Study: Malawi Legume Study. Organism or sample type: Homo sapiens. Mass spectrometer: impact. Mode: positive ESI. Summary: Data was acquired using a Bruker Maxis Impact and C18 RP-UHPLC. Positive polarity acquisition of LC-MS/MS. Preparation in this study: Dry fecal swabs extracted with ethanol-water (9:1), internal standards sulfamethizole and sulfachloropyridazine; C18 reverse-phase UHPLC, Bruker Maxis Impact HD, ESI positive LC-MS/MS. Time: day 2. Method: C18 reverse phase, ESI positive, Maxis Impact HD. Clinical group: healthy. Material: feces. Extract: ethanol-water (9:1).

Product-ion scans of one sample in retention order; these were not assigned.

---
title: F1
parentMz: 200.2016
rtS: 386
masses: [114.9457, 146.1350, 159.1171, 172.0667, 176.9761, 177.9564, 182.1909, 194.0415, 200.2034]
heights: [65, 117, 74, 71, 120, 74, 154, 62, 999]

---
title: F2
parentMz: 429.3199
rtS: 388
masses: [85.0290, 90.9756, 96.0861, 120.0803, 121.0665, 123.0486, 133.0650, 154.1684, 163.0698, 166.0828, 174.1319, 211.1940, 229.1590, 237.1221, 282.1076, 303.1664, 325.2394, 345.2127, 365.1705, 372.2024, 374.0428, 378.7592, 396.3073, 399.1272, 426.3556, 427.3645, 429.3181]
heights: [66, 50, 37, 39, 56, 39, 60, 50, 33, 87, 37, 41, 35, 33, 33, 50, 52, 37, 62, 50, 62, 75, 54, 64, 81, 224, 999]

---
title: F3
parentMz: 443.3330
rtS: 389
masses: [86.1032, 105.0330, 120.0823, 136.0751, 160.9468, 163.1099, 165.0900, 182.0821, 189.0668, 194.0559, 207.0413, 241.0850, 245.2195, 250.9374, 255.9100, 270.2045, 277.0471, 283.9944, 285.0582, 337.9857, 376.1966, 382.2725, 390.2566, 398.9755, 406.9713, 409.2707, 411.7921, 421.1895, 422.3383, 440.3791, 443.3358]
heights: [71, 62, 73, 158, 38, 60, 104, 306, 55, 75, 67, 60, 53, 44, 55, 38, 38, 53, 49, 44, 49, 44, 55, 40, 71, 44, 75, 44, 64, 42, 999]

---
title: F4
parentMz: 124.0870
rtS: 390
masses: [99.9494, 124.0873]
heights: [12, 999]

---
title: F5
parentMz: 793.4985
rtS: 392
masses: [113.1297, 137.9857, 147.0626, 151.0150, 155.0833, 168.0301, 201.1625, 212.2218, 216.0596, 284.8795, 314.1078, 334.8961, 398.9426, 408.2277, 415.2426, 423.2175, 463.2940, 482.1048, 484.1490, 486.8108, 515.0809, 544.5237, 549.0886, 550.1448, 576.9451, 616.9214, 625.3792, 689.4374, 699.0108, 701.4727, 737.2258, 747.4202, 747.4861, 749.9512, 789.5406, 793.4943]
heights: [66, 96, 84, 93, 72, 108, 69, 72, 84, 69, 78, 105, 120, 96, 96, 87, 81, 81, 69, 87, 72, 69, 72, 69, 72, 69, 69, 93, 81, 69, 69, 72, 117, 129, 105, 999]

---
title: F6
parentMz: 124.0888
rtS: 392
masses: [84.0436, 111.9251, 115.9462, 117.9588, 124.0868]
heights: [53, 19, 15, 18, 999]

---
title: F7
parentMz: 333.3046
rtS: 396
masses: [105.0315, 149.0597, 150.0648, 151.0977, 204.1223, 250.9586, 327.1845, 331.1687, 331.2094]
heights: [108, 999, 271, 86, 43, 55, 78, 62, 44]

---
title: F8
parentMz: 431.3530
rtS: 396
masses: [83.0880, 100.1161, 127.1508, 132.9872, 151.0520, 151.0746, 152.0777, 166.0943, 168.0508, 176.9915, 179.1814, 186.9959, 188.0956, 193.0325, 201.2448, 203.1124, 205.1154, 216.0999, 221.1223, 228.1134, 233.1239, 235.1577, 255.0605, 263.1091, 309.0938, 323.1309, 335.0292, 359.1785, 365.2989, 371.2534, 399.7598, 401.2669, 414.3664, 429.2078, 429.3240, 431.3570]
heights: [71, 66, 60, 95, 152, 999, 160, 71, 97, 55, 76, 58, 124, 82, 53, 53, 66, 74, 166, 84, 53, 74, 53, 74, 55, 53, 92, 63, 79, 76, 63, 87, 95, 89, 55, 613]

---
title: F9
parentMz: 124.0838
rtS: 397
masses: [83.0616, 84.0438, 96.0667, 107.0485, 108.0606, 124.0866]
heights: [40, 22, 22, 30, 27, 999]

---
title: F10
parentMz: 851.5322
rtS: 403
masses: [87.0435, 175.0933, 195.9696, 198.0100, 224.0115, 233.0701, 302.9621, 314.2511, 327.1377, 343.1748, 355.3206, 370.1807, 377.2721, 378.2644, 389.0427, 419.0368, 473.2663, 473.3076, 475.2366, 480.2990, 491.2093, 493.2677, 496.2741, 501.1412, 530.9286, 580.3679, 640.1666, 686.2780, 705.4637, 747.4850, 787.4564, 804.3451, 805.5474, 806.5443, 848.4830, 851.5328]
heights: [233, 92, 89, 68, 92, 79, 75, 75, 92, 75, 110, 82, 215, 243, 79, 96, 75, 103, 92, 68, 79, 72, 82, 110, 79, 82, 89, 89, 106, 75, 79, 79, 226, 192, 75, 999]

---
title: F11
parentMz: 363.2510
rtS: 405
masses: [89.0613, 95.0507, 119.0853, 133.0961, 145.0829, 163.0747, 164.0839, 190.9635, 194.9536, 281.0160, 317.1776, 335.1808, 336.1935, 361.1652, 361.2164, 363.2507]
heights: [103, 103, 86, 73, 95, 82, 185, 82, 95, 95, 168, 108, 129, 82, 99, 999]

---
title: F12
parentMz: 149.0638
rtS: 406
masses: [80.9512, 105.0295, 106.0247]
heights: [476, 999, 666]

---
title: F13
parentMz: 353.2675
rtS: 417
masses: [90.9764, 97.0984, 117.0662, 125.0213, 145.0876, 156.0362, 164.9457, 165.0664, 184.0728, 185.0091, 211.0608, 222.0982, 264.2691, 267.7257, 269.1046, 284.1152, 293.2914, 311.1405, 319.1871, 329.1465, 338.3440, 343.2689, 346.1909, 351.2955, 353.2690]
heights: [61, 51, 66, 43, 74, 59, 48, 84, 56, 46, 61, 41, 51, 46, 48, 56, 138, 92, 46, 43, 51, 76, 51, 76, 999]

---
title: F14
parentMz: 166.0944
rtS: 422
masses: [83.0590, 84.9590, 102.9742, 108.0639, 123.0971, 124.0879, 125.0877, 148.0785, 166.0973]
heights: [102, 54, 61, 54, 80, 999, 168, 54, 850]

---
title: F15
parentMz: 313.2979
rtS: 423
masses: [139.1564, 149.0592, 150.0641, 180.1870, 261.2484, 273.1454]
heights: [47, 999, 104, 45, 40, 43]

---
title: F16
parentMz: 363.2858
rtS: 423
masses: [83.0897, 90.9779, 110.0745, 134.0780, 145.1032, 163.0696, 177.0213, 183.1459, 191.0030, 219.1397, 226.9553, 243.0980, 259.2531, 263.0865, 275.1950, 280.1359, 299.7216, 303.2842, 314.2125, 325.2528, 357.2357, 361.1198, 361.2675, 363.2904]
heights: [153, 284, 201, 132, 132, 270, 236, 243, 264, 257, 257, 118, 243, 215, 153, 146, 139, 139, 173, 166, 132, 111, 153, 999]

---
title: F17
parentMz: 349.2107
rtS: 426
masses: [124.1214, 133.0902, 150.0520, 164.1485, 167.1723, 193.0751, 195.0128, 204.1784, 221.1425, 221.1614, 241.1282, 244.2103, 245.1140, 264.1750, 274.2210, 309.0858, 310.8098, 333.2090, 347.1595, 349.2139]
heights: [52, 43, 43, 55, 75, 64, 52, 62, 68, 57, 71, 50, 64, 64, 50, 71, 55, 46, 73, 999]

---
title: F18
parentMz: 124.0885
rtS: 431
masses: [83.0604, 102.9702, 124.0866]
heights: [7, 8, 999]

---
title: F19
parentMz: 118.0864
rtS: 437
masses: [118.0861, 118.1219]
heights: [999, 182]

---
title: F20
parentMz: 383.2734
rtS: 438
masses: [111.0816, 123.1187, 160.1187, 169.0882, 170.0246, 175.1303, 191.0616, 193.1196, 231.0072, 239.0918, 274.2538, 281.2897, 296.1564, 325.2050, 331.2222, 347.1306, 347.2298, 381.1329, 381.1965, 381.3289]
heights: [622, 333, 290, 478, 319, 261, 290, 275, 347, 391, 261, 290, 319, 347, 290, 333, 347, 999, 362, 319]

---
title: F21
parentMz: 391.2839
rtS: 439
masses: [163.9756, 209.8012, 245.0701, 251.0525, 294.1641, 298.1266, 306.1697, 319.2732, 321.3311, 325.1277, 328.2108, 331.1360, 331.1916, 333.1720, 339.2417, 349.2038, 355.2056, 371.1908, 374.1795, 387.7836, 389.1659, 389.2665, 391.2870]
heights: [52, 57, 52, 77, 59, 59, 83, 80, 54, 80, 65, 46, 52, 95, 70, 90, 41, 52, 52, 44, 80, 44, 999]

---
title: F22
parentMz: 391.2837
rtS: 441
masses: [95.0886, 111.0307, 115.0763, 136.0450, 149.1339, 158.0579, 165.0675, 165.9799, 167.0305, 247.9366, 303.2173, 304.2308, 305.1284, 310.1703, 325.1815, 345.1877, 345.2281, 363.2308, 373.2444, 377.3387, 379.2257, 387.2418, 389.1907, 389.2491, 391.2859]
heights: [54, 77, 38, 68, 45, 56, 80, 40, 61, 63, 47, 42, 38, 56, 68, 82, 84, 96, 87, 56, 45, 54, 54, 47, 999]

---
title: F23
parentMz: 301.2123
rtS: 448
masses: [80.9496, 83.0872, 85.0978, 86.1049, 89.0619, 95.0886, 96.0894, 97.1058, 103.0759, 104.0818, 109.0956, 121.1059, 126.1329, 138.0726, 145.0986, 191.1139, 192.1687, 208.1110, 215.1241, 216.2079, 229.0101, 239.2379, 240.2429, 257.2442, 258.2517, 259.2511, 263.1322, 275.2688, 276.2641, 276.9823, 277.2711, 285.1628, 287.1116, 298.9573, 299.1829, 301.2131]
heights: [9, 9, 19, 20, 11, 20, 12, 9, 15, 9, 10, 15, 9, 9, 10, 9, 13, 13, 10, 9, 12, 32, 57, 28, 191, 37, 10, 14, 64, 12, 24, 11, 10, 15, 10, 999]

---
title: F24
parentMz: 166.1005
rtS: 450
masses: [83.0613, 107.0601, 110.0704, 120.0838, 123.0858, 124.0874, 125.0735, 125.0899, 140.0421, 148.0877, 149.0673, 149.0912]
heights: [145, 94, 81, 58, 103, 999, 178, 165, 71, 204, 100, 84]

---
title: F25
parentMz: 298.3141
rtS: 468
masses: [93.0684, 125.0247, 155.1421, 173.0809, 184.8873, 231.0368, 255.1461, 256.2597, 259.2707, 275.2570, 282.2827, 298.3103]
heights: [52, 72, 75, 55, 46, 57, 49, 144, 60, 52, 72, 999]

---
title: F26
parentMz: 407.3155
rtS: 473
masses: [101.0564, 113.1290, 126.0387, 132.9873, 156.0986, 177.1641, 205.1256, 212.1301, 224.9070, 226.8907, 226.9487, 244.0324, 244.8518, 264.1016, 269.0732, 277.2059, 305.2094, 323.0930, 337.1031, 338.1252, 347.1617, 361.1692, 363.0591, 363.1078, 370.0772, 375.9419, 383.9800, 387.2639, 391.3539, 402.8123, 402.9797, 405.2308, 407.3186]
heights: [47, 44, 34, 93, 32, 49, 57, 40, 40, 30, 53, 53, 30, 44, 47, 49, 64, 53, 53, 115, 42, 38, 34, 55, 32, 45, 30, 61, 32, 61, 30, 32, 999]

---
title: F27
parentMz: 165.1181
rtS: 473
masses: [83.0644, 106.0391, 107.0627, 119.9769, 124.0888, 125.0757, 135.1190, 139.0901, 147.0560, 148.0844]
heights: [79, 54, 79, 162, 999, 101, 73, 79, 82, 70]

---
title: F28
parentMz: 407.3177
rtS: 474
masses: [90.9769, 119.0835, 123.1149, 133.0853, 137.0603, 143.0753, 155.0171, 168.0196, 177.1172, 263.9814, 277.2296, 311.0061, 337.1063, 338.1144, 339.1772, 346.3198, 348.3177, 358.7547, 382.3695, 392.3547, 405.1683, 405.2143, 405.2972, 407.3176]
heights: [164, 77, 105, 53, 74, 90, 93, 74, 93, 68, 49, 59, 87, 71, 87, 71, 62, 62, 49, 68, 71, 68, 102, 999]

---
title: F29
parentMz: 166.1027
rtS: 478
masses: [124.0873, 125.0715, 125.0846, 148.0853, 148.1078, 150.0599, 166.0991]
heights: [819, 81, 119, 48, 48, 41, 999]

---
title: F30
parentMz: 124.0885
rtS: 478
masses: [83.0603, 84.0457, 84.0592, 115.9626, 124.0870]
heights: [16, 7, 8, 10, 999]
